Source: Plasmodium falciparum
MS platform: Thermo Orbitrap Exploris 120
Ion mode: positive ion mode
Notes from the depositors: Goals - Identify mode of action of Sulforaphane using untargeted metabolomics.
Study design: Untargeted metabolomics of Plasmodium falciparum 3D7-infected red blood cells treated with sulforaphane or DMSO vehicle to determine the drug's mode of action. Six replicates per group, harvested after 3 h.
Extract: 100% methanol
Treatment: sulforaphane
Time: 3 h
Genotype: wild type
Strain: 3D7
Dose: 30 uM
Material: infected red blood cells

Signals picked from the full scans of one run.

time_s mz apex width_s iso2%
341 123.055 4.6e5 16 -
342 276.196 1.3e6 70 -
342 257.150 6.0e5 56 -
342 115.040 2.5e5 21 -
342 80.025 2.4e5 39 -
343 791.563 1.5e6 132 -
343 706.595 9.0e5 52 -
343 235.913 6.7e5 36 -
343 90.745 4.6e5 4 -
343 403.271 2.8e5 35 -
343 777.617 2.5e5 28 -
345 475.326 3.5e5 6 -
345 114.066 3.3e5 22 -
346 88.076 8.7e5 82 -
346 760.621 6.1e5 15 -
346 228.196 3.5e5 29 -
347 762.530 9.8e5 72 -
347 365.207 5.3e5 53 -
347 369.384 2.9e5 34 -
347 520.333 2.6e5 27 -
348 402.268 1.4e6 63 -
348 131.162 4.6e5 34 -
348 792.553 2.6e5 15 -
348 82.048 2.5e5 27 -
349 400.244 1.2e6 58 -
349 233.915 7.2e5 34 -
349 87.519 5.9e5 26 -
350 74.096 6.8e5 95 -
350 839.563 5.7e5 62 -
350 792.568 3.5e5 36 -
350 119.052 3.4e5 48 -
351 207.124 8.2e5 46 -
351 452.322 5.8e5 77 -
351 243.207 3.1e5 39 -
352 90.522 1.6e6 99 -
352 114.091 4.1e5 42 -
353 761.543 3.9e5 16 -
354 706.594 1.3e6 25 -
354 814.635 7.5e5 17 -
354 90.746 6.8e5 11 -
354 393.311 6.0e5 47 -
354 482.405 2.5e5 12 -
355 800.673 1.4e6 111 -
355 611.185 1.2e6 189 -
355 74.060 5.2e5 41 -
355 90.186 4.4e5 143 -
356 687.201 2.7e5 28 -
358 627.433 7.7e5 48 -
358 783.638 3.5e5 21 -
358 719.598 3.4e5 16 -
359 313.176 3.2e5 32 -
360 81.619 1.0e6 10 -
360 703.608 4.6e5 18 -
361 707.598 3.3e5 18 -
361 729.591 2.5e6 29 -
361 829.715 8.8e5 38 -
361 803.691 5.7e5 11 -
361 813.632 5.5e5 8 -
362 842.719 1.8e6 88 -
362 827.699 1.6e6 91 -
362 818.709 8.2e5 35 -
362 691.565 5.7e5 18 -
362 87.631 3.5e5 29 -
362 344.228 3.4e5 19 -
362 432.280 3.4e5 22 -
362 784.641 2.7e5 18 -
362 810.656 2.5e5 9 -
363 757.622 9.0e5 45 -
363 90.746 7.3e5 12 -
363 831.696 5.7e5 15 -
363 81.290 4.7e5 25 -
363 840.575 3.6e5 9 -
363 78.399 3.0e5 21 -
364 215.175 8.6e5 38 -
364 247.057 4.4e5 13 -
364 613.182 2.9e5 32 -
365 799.669 2.5e6 125 -
365 78.287 1.7e6 23 -
365 773.653 9.1e5 40 -
365 745.623 4.1e5 11 -
365 229.191 3.3e5 15 -
366 717.591 2.5e6 28 -
366 789.674 2.5e6 37 -
366 90.522 1.9e6 15 -
366 839.700 1.6e6 116 -
366 733.621 1.5e6 4 -
366 90.634 1.4e6 47 -
366 843.731 1.2e6 47 -
366 730.594 1.2e6 31 -
366 184.073 1.1e6 29 -
366 87.519 7.8e5 15 -
366 862.624 6.0e5 11 -
366 830.720 6.0e5 25 -
366 90.633 4.0e5 94 -
366 300.202 3.6e5 16 -
366 75.061 3.0e5 13 -
366 87.295 2.6e5 44 -
367 441.344 1.6e6 7 -
367 685.203 7.7e5 97 -
367 758.624 6.7e5 17 -
